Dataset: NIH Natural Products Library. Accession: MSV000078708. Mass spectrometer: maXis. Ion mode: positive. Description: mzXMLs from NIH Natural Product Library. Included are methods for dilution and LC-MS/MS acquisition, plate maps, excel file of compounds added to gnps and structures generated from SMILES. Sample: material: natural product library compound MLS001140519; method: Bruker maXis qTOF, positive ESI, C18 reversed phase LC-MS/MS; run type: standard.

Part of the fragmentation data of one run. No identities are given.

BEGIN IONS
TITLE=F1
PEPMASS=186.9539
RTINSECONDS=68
104.9993 29
116.9308 49
116.9996 53
117.9574 40
118.9676 100
132.9537 46
END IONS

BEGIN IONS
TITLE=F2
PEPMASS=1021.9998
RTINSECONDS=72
329.2469 32
333.3404 4
486.1048 33
515.8185 43
526.5049 27
561.9639 33
580.3759 42
585.2721 14
590.7643 22
614.7599 20
642.8210 25
664.7023 35
709.9930 25
726.1311 36
751.7529 30
799.0603 24
886.6499 27
922.0324 47
925.5833 8
941.6986 36
943.9108 31
943.9823 100
944.9907 12
946.0216 37
996.9655 27
1005.9532 35
END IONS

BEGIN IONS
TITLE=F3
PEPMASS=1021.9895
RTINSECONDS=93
102.9981 40
268.0755 34
355.3490 67
598.7628 32
598.8748 31
601.8007 30
674.9158 26
757.6572 33
760.8983 30
785.5751 28
808.9976 33
893.5190 45
943.5981 30
943.9863 100
944.2646 23
945.0016 30
946.0601 32
949.6113 32
END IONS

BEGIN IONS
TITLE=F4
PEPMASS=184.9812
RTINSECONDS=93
106.0277 45
118.9677 100
119.0907 31
120.9572 50
158.9766 73
167.0003 48
END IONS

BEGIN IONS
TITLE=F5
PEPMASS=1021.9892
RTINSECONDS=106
101.0034 47
184.8529 30
313.8967 13
325.3609 21
509.0952 5
561.8965 13
567.8472 29
705.0679 23
892.6078 23
942.0873 30
943.9869 76
944.4896 18
944.9966 100
945.9827 34
946.9929 31
1021.9846 20
END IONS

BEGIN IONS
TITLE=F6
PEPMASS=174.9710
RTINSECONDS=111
134.9440 38
138.9469 100
158.9693 47
173.1073 12
174.9688 38
END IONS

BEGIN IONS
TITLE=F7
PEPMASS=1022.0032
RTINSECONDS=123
101.0041 32
117.9748 22
158.9716 39
266.9004 5
390.9242 35
596.4858 38
629.7176 42
643.7997 35
670.0289 45
671.6934 19
679.9977 27
789.9827 27
849.0916 42
853.9468 18
881.5894 19
897.9329 26
921.9772 19
943.9868 100
944.9620 29
945.0049 20
945.9902 9
947.7294 14
1007.9596 22
END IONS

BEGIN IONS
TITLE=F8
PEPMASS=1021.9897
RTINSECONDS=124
132.9882 31
273.0155 8
325.8679 40
379.1771 4
571.5702 4
583.0253 29
762.6180 39
792.0485 13
836.8185 20
891.6880 20
943.9943 100
944.1182 35
944.9769 17
949.2866 16
1005.9653 26
1006.9692 13
END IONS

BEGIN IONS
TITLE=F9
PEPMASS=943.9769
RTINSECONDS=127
175.0344 42
187.0651 36
377.8216 20
454.8281 43
561.7887 35
605.7521 29
630.7567 18
662.7173 36
764.7792 12
867.7861 13
880.6144 5
924.1357 22
943.9747 100
END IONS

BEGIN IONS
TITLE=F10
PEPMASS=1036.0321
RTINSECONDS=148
115.0359 100
430.8481 36
481.8133 36
515.1174 46
574.8743 30
704.0648 29
708.9265 30
787.6792 34
825.6057 32
852.9521 34
865.6706 27
943.9887 26
END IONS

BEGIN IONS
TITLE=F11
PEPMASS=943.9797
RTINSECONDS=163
159.9614 100
542.7387 61
578.7505 91
596.7087 30
622.8527 65
625.8571 61
640.7827 87
675.4736 11
704.0327 61
809.7441 46
861.7278 61
876.3486 26
END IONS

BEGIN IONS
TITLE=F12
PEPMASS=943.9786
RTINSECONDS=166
119.0115 4
126.0218 29
138.9616 8
500.8756 45
552.7587 36
593.1850 8
618.7382 31
663.9963 4
761.6453 23
768.6811 18
770.0005 16
799.6448 20
805.6443 35
943.9880 100
END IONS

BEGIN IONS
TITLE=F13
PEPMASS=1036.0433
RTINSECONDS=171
209.0847 100
635.0635 13
669.1689 13
757.6471 87
943.9812 92
END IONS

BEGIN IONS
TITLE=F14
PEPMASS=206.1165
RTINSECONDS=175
132.0855 46
135.0386 32
143.0762 47
145.0902 38
160.0776 41
161.0859 51
162.0934 44
163.1009 43
188.0723 43
190.0865 100
191.0889 47
191.1100 57
END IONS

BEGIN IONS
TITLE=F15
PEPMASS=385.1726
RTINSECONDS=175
122.0365 48
160.0801 43
174.1008 45
176.9407 20
194.9897 42
195.0683 100
196.0766 53
197.0657 34
199.0544 33
217.1057 39
282.8763 61
294.7922 41
299.0345 5
END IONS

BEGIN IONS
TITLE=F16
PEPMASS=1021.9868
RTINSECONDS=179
409.4124 40
563.5450 6
601.8250 38
635.7451 41
703.6005 49
723.2827 6
745.6855 46
823.4001 40
854.7495 28
901.9808 28
910.9871 28
914.6973 42
924.3505 6
943.9921 100
945.9839 29
END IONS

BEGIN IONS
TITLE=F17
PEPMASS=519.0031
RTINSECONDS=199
186.0810 34
194.9037 38
220.1458 41
224.0014 31
228.0860 29
230.0016 73
239.9963 38
241.9859 41
244.8770 63
247.1090 35
250.9155 27
252.0106 22
260.0034 40
260.8481 32
264.0337 42
276.0558 33
279.9084 25
284.0325 25
290.0175 24
292.0274 100
293.0286 27
294.0311 62
307.8264 35
308.0262 30
308.8714 54
309.0253 30
310.0281 74
318.0150 32
390.0942 33
396.8134 23
402.9384 29
407.8433 38
409.2553 36
425.7819 42
433.9277 24
453.9541 32
END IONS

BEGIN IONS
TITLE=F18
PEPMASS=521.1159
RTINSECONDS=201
95.9990 25
152.1308 29
193.0852 28
210.0728 19
212.0941 22
213.0429 19
223.9973 23
224.9737 18
226.0736 33
228.0818 39
230.0158 24
232.0073 28
239.0138 19
239.0938 20
239.9908 23
242.0062 21
248.8046 19
256.9701 26
264.0253 45
265.0308 27
266.0160 21
267.0305 25
282.0273 25
290.0246 29
292.0285 100
293.0261 38
294.0250 59
304.0321 21
308.0149 40
309.0320 21
310.0381 28
313.0480 19
322.9034 23
406.1811 23
425.8313 20
437.9667 22
END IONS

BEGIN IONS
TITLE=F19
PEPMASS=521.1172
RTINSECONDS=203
162.9230 24
185.0940 28
186.0810 29
203.9931 36
212.9897 28
223.9970 26
226.9931 25
228.0896 85
229.0910 24
230.0118 47
232.0090 38
239.0167 25
239.9960 41
241.9829 35
242.0092 30
243.0038 34
249.1750 31
249.9862 30
264.0078 26
264.0298 25
266.0162 32
266.0284 28
266.0356 26
267.0273 26
290.0124 82
292.0247 100
293.0324 48
294.0215 43
295.0396 28
308.0148 32
310.0324 24
312.0204 27
316.0093 31
320.0235 36
337.8025 34
416.8110 24
END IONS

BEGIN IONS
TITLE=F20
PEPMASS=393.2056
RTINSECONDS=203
105.9723 13
121.0644 14
149.0145 15
174.9028 15
192.0218 13
240.9221 4
251.9632 10
267.9287 14
307.1528 15
309.1548 6
391.1956 14
393.2088 100
END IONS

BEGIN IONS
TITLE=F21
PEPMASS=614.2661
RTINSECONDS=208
105.9520 36
150.0807 39
162.0725 70
163.0757 33
164.1602 25
196.0559 43
218.9634 32
230.1017 63
231.1017 41
303.8657 4
318.8358 33
319.9135 38
324.8270 25
400.9039 28
407.1607 100
408.1613 20
413.4417 33
428.1223 31
461.0681 24
END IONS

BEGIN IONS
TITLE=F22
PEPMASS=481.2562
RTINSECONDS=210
163.9332 90
177.0599 78
208.8975 78
249.9297 10
280.8482 71
306.8809 69
313.2029 61
421.2479 100
466.0385 27
471.1006 65
478.9084 80
END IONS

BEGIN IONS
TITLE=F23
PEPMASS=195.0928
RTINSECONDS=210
107.0878 36
109.9573 25
116.9286 45
123.0898 38
151.9983 32
154.9422 44
156.9709 25
170.0724 35
174.9700 29
177.0546 100
178.0651 39
195.0929 55
END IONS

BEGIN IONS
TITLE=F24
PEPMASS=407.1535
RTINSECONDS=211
115.9772 33
156.8882 4
161.0083 11
254.9196 35
268.1310 4
307.8057 39
313.2348 27
313.8586 30
341.2170 18
346.9244 6
383.8810 18
407.1561 100
END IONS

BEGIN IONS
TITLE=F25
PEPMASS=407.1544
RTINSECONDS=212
103.0426 4
197.9778 29
258.9457 31
270.8821 29
278.2130 26
279.0602 26
287.1945 35
302.9851 6
346.1057 32
359.2694 33
372.1718 41
407.1572 100
END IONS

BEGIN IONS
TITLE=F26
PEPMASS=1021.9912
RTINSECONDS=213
295.1276 5
375.7589 27
377.6517 16
381.0591 8
404.9228 19
407.1557 100
408.1515 39
409.1671 29
456.1027 30
486.0432 26
520.9161 37
545.1720 16
549.7590 26
593.0835 18
611.2119 42
621.9160 30
625.0767 15
636.6943 14
636.8199 12
670.1472 19
697.8636 15
700.4159 20
731.7784 18
731.9777 26
801.7515 22
808.6415 30
811.8821 10
851.9478 22
853.1739 8
854.3370 9
857.2831 12
943.9411 23
944.0450 16
944.9442 13
945.3909 8
955.5088 9
END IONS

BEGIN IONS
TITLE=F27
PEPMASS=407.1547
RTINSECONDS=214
199.9458 21
219.0900 27
237.1130 20
244.1769 4
245.0392 22
253.1083 30
271.0590 25
305.1020 41
318.1501 44
324.8986 37
344.3306 12
344.9662 27
392.1412 34
407.1561 100
END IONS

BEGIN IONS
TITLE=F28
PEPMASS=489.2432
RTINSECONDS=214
108.1201 40
185.0481 36
227.0802 39
240.8729 28
286.8842 58
314.8430 18
337.9564 19
345.0549 19
353.8351 35
410.1741 26
431.2411 39
453.2296 29
463.4471 56
489.2450 100
END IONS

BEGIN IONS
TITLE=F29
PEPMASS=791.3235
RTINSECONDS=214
214.2212 29
249.1061 19
312.8157 17
326.0656 15
339.8984 16
366.7852 17
380.8765 19
386.1734 19
392.1491 18
399.9957 6
407.1586 100
407.8557 4
408.1546 40
409.7953 17
413.4872 9
413.9800 7
444.8453 14
475.0444 15
518.8015 27
527.7476 11
537.2175 16
537.3882 14
550.8234 26
581.0471 22
614.0985 12
646.6716 21
709.2981 19
713.4651 19
END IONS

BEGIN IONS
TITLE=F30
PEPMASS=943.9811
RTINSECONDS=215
190.0509 5
218.7571 14
247.2341 21
407.1634 56
408.1559 45
408.1713 35
491.7946 49
492.2803 38
584.8430 34
590.1881 44
601.1660 39
616.0182 21
679.0740 30
689.2409 23
751.8558 33
758.8518 9
789.0206 25
806.9948 10
858.6932 24
919.7906 9
921.5419 100
922.8715 19
END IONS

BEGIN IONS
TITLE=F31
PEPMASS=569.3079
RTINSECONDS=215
112.9874 30
183.0634 25
203.0647 29
226.0675 22
321.1674 22
392.3223 38
396.9363 32
399.0049 7
406.8993 16
407.1759 24
408.1488 27
409.1507 20
419.0244 15
419.9375 16
423.2845 9
425.2235 12
459.8206 27
466.9970 20
488.9079 34
549.7819 34
569.3084 100
END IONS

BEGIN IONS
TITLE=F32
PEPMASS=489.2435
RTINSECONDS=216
95.0866 37
115.0360 60
115.8593 10
139.0695 92
158.9866 85
160.9930 58
182.0899 85
192.9276 65
217.0736 65
266.8548 96
383.1674 62
385.1882 90
404.9785 40
407.1432 69
407.1684 100
418.2182 50
443.1549 73
446.1893 38
446.8791 63
END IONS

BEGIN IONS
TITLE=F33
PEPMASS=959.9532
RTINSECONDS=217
121.8782 32
288.9609 36
325.9899 30
333.0747 9
370.8518 32
407.1631 100
407.2285 13
413.2713 25
415.9541 25
448.8629 15
450.9737 35
489.2556 48
489.8060 37
492.1566 31
493.1329 17
516.7360 35
523.8315 33
550.0852 35
561.1331 29
602.7188 25
602.8507 24
619.0500 35
672.7252 29
684.7286 45
729.9592 30
732.7688 30
756.0746 34
761.3586 25
764.7570 28
766.7287 22
815.5944 29
864.1022 37
888.8726 42
902.0405 17
END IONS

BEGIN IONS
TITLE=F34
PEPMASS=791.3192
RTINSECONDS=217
107.9711 10
160.8390 13
189.7752 8
202.9399 16
252.9847 12
257.1837 10
309.9847 7
346.1276 13
366.8688 13
380.8568 12
389.0139 13
392.1134 8
401.8564 6
407.1595 100
407.2045 7
407.3972 7
407.9880 4
408.1611 21
409.1753 7
409.4204 8
410.3552 8
459.1337 12
460.7087 7
463.8882 12
468.8439 12
482.8100 7
484.8939 8
545.7944 8
580.7877 10
582.7991 8
651.7422 10
651.8641 8
671.1259 4
723.6653 9
744.8486 10
END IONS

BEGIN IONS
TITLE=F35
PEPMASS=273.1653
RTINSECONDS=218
101.0681 20
108.0787 30
109.9907 39
131.0739 26
145.0495 34
147.0555 26
160.0021 14
163.0069 20
163.0755 22
168.9995 33
183.0419 33
188.1064 18
188.9672 39
189.0986 18
192.0467 26
193.0437 36
196.0055 23
200.8698 14
201.0560 26
209.0585 31
212.0592 41
213.0493 31
217.9336 13
221.0740 37
227.0861 25
229.0669 14
232.9297 26
239.0537 33
239.0822 100
247.0182 20
254.8686 28
267.1572 26
271.1866 13
END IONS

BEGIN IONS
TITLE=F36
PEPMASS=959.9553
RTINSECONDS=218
252.9878 12
253.0100 12
271.9705 5
298.3535 17
303.7093 21
317.9582 8
363.0552 5
363.3814 8
371.1623 6
372.8859 19
407.1627 100
408.1491 18
408.3699 10
418.2059 7
449.2677 15
449.8838 18
476.6852 14
489.2435 15
512.7622 15
547.0132 14
563.4219 12
584.6937 15
619.1291 14
630.8265 9
671.9622 13
714.0175 14
721.8085 17
725.8942 12
753.8926 14
758.3802 14
796.0915 10
852.9115 12
858.9788 12
896.6150 10
956.9849 18
957.9847 20
END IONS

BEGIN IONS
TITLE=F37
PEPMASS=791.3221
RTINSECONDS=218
107.9649 9
192.9635 6
194.1098 8
274.1279 10
325.3038 10
330.1065 4
337.9635 8
344.1420 5
356.8963 6
394.2681 8
399.2115 8
406.2411 6
407.1598 100
407.7307 6
407.9397 4
408.0965 10
408.1649 19
409.1751 13
440.5109 9
457.1194 6
534.7427 9
599.7905 6
615.9341 8
624.9567 4
651.3306 6
660.8534 5
685.2129 4
789.4286 3
789.5181 5
END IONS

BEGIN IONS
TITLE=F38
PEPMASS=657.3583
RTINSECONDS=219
132.9858 68
279.8950 60
290.8348 9
371.0549 68
407.1647 75
410.9359 51
431.1953 70
446.8579 38
451.9928 66
486.1349 60
506.8260 55
508.7545 36
513.0462 64
514.7471 55
544.5954 100
554.7770 53
655.2833 72
655.5686 32
END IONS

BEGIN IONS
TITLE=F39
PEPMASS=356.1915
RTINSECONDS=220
121.0614 100
121.0906 47
123.1206 41
182.9583 27
214.0432 49
224.0638 34
224.9585 28
257.0879 11
285.2075 45
297.7932 23
299.1548 18
302.8876 36
END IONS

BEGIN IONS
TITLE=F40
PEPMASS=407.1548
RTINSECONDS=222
101.9442 12
112.9618 19
113.1438 2
153.0550 12
159.9994 16
181.9581 22
188.8877 17
195.0674 17
222.1314 12
231.8978 12
241.0794 17
242.9278 14
270.0338 12
274.1078 15
285.0594 15
299.1684 16
343.8869 17
354.0066 13
363.1306 12
369.1477 11
371.9829 10
375.8623 5
376.3061 11
379.9596 11
392.1326 14
407.1595 100
END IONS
